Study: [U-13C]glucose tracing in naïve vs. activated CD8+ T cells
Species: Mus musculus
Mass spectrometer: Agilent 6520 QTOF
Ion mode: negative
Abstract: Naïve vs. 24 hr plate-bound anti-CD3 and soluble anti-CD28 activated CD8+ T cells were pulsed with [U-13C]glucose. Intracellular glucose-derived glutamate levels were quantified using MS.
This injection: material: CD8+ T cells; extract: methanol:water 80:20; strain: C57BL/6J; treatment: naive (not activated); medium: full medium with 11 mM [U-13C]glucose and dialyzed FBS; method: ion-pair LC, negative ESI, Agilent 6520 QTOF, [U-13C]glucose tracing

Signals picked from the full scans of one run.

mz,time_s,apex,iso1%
102.056,400,8.0e3,12
457.021,400,4.3e3,20
435.037,400,3.8e3,17
315.080,400,2.1e4,15
1033.988,400,1.2e4,25
337.062,400,6.1e3,15
214.033,400,5.7e3,15
130.050,401,1.1e4,8
306.077,402,1.2e5,15
426.035,402,1.4e4,19
545.994,402,5.1e3,-
328.058,402,4.9e3,20
448.016,402,4.0e3,-
382.075,402,2.2e4,18
502.033,402,3.7e3,24
118.050,404,1.8e4,-
216.027,405,6.6e3,-
186.038,405,4.4e3,-
238.009,405,8.2e3,-
164.956,406,1.2e4,-
154.928,406,4.5e3,-
284.915,406,3.8e3,-
68.996,408,6.0e4,-
112.986,408,2.6e5,-
191.019,410,1.0e4,13
364.118,410,8.4e3,24
371.948,410,8.1e3,-
200.017,410,3.7e3,-
251.989,410,2.9e4,11
88.040,411,1.3e4,8
132.030,412,7.2e5,9
287.050,412,6.2e4,17
115.003,412,1.1e4,9
442.069,412,5.8e3,31
309.031,412,4.6e3,18
114.017,412,4.4e3,-
230.007,412,2.2e4,10
407.008,412,1.1e4,-
428.991,412,4.0e3,22
78.959,416,1.1e4,-
164.957,416,6.0e3,-
113.989,416,6.6e3,-
96.969,417,5.7e4,-
306.076,417,5.0e3,20
213.049,417,5.3e3,10
265.020,418,1.7e4,8
203.020,418,4.3e3,-
433.072,418,4.0e3,-
243.039,418,5.8e4,7
313.113,418,2.4e4,12
145.062,418,3.3e5,6
357.049,418,1.2e4,-
127.051,418,1.0e4,-
405.143,418,1.3e4,18
757.252,419,9.5e3,-
237.092,419,1.1e6,10
1158.094,420,4.1e3,32
475.192,421,4.3e5,21
104.035,421,5.5e3,-
337.067,424,7.4e3,-
245.043,425,1.3e4,9
335.069,425,1.2e5,11
497.173,426,8.1e4,20
757.253,426,1.2e4,31
131.046,427,3.7e4,-
391.127,427,4.8e3,-
229.024,427,4.6e3,-
305.079,428,7.7e3,17
617.129,428,3.9e3,22
357.049,428,1.2e4,13
579.208,428,1.3e4,25
494.194,429,3.8e4,19
345.079,430,1.4e4,14
602.182,430,6.6e3,27
816.305,430,3.7e3,33
302.101,430,1.9e5,10
354.071,430,6.9e4,8
242.080,430,3.0e4,9
370.088,430,1.1e4,12
305.108,430,8.6e3,-
868.274,430,4.4e3,31
292.072,431,2.2e4,10
357.073,431,3.9e3,-
357.050,433,3.9e3,14
301.053,434,8.5e3,-
96.968,435,4.2e4,-
164.955,435,6.1e3,-
216.925,435,4.5e3,-
194.945,436,5.6e3,-
274.104,437,7.7e3,15
282.036,439,7.1e3,-
291.076,439,3.8e3,-
292.080,439,6.9e4,5
312.025,439,1.9e4,7
451.087,439,1.1e4,-
334.005,439,8.5e3,9
529.119,439,6.5e3,14
382.121,439,4.8e3,-
214.049,439,1.6e5,6
429.104,439,7.9e3,13
217.058,440,4.6e3,-
528.191,440,4.1e3,-
313.134,440,8.3e3,-
228.064,442,3.5e4,-
168.042,443,1.4e4,8
218.035,443,5.6e3,-
280.034,443,1.4e4,9
955.972,444,5.7e3,26
277.033,448,1.3e4,9
215.032,449,6.1e4,7
179.055,449,1.1e4,12
132.030,449,7.4e3,-
231.081,449,4.5e3,-
225.062,449,1.3e5,8
237.091,449,1.6e4,15
320.075,449,1.0e4,11
140.011,450,7.7e4,3
303.013,450,6.0e3,-
237.988,450,1.6e4,-
281.031,450,1.7e4,8
207.998,451,5.8e3,-
400.990,451,4.2e3,9
78.959,451,9.9e3,-
259.968,451,6.6e3,-
494.168,454,5.9e3,-
389.125,458,8.6e3,-
451.124,458,9.4e3,-
346.056,463,4.0e3,17
401.090,470,9.6e3,14
241.091,471,1.1e4,-
209.080,471,7.5e3,13
173.104,471,1.4e5,8
369.198,471,1.6e4,-
619.301,471,6.1e3,25
445.192,471,5.9e3,-
557.303,471,5.4e3,27
248.960,471,2.2e4,5
347.216,471,9.4e3,19
383.192,471,8.7e3,20
287.097,471,5.9e3,14
231.062,471,4.2e3,-
271.081,471,1.3e4,-
131.082,471,7.2e3,-
293.061,471,7.0e3,-
521.327,472,5.2e3,34
382.121,472,4.8e3,-
268.055,476,5.2e3,-
154.062,476,3.8e4,8
145.098,477,1.1e4,7
164.955,486,3.6e3,-
955.972,488,4.1e3,-
296.038,491,6.3e3,17
333.059,492,6.2e3,-
611.145,492,4.0e4,31
633.127,492,8.7e3,34
425.081,495,9.7e4,20
447.062,495,1.1e4,24
523.047,495,5.6e3,21
239.016,496,3.2e4,9
260.999,496,3.8e3,-
445.052,504,6.7e3,18
248.960,514,5.6e3,5
148.927,516,3.7e3,-
340.857,516,6.8e3,13
102.936,516,6.4e3,-
192.928,516,6.8e3,-
338.858,517,7.1e3,10
190.928,518,1.7e4,6
146.937,518,1.6e4,6
336.859,518,6.8e3,11
180.899,518,4.1e3,-
304.908,520,9.3e3,24
160.976,520,4.1e3,-
114.989,521,4.6e3,-
272.959,521,1.0e4,28
158.978,521,2.5e4,17
226.968,521,3.8e3,-
162.838,522,3.9e3,-
160.841,523,4.3e3,-
196.891,528,3.8e3,-
240.909,529,3.8e3,-
189.931,535,3.7e3,-
164.930,539,4.4e3,-
242.943,539,3.7e3,-
174.956,540,4.1e4,4
434.871,540,3.9e3,11
320.886,540,5.2e3,14
304.914,541,1.4e4,8
248.960,549,1.5e4,-
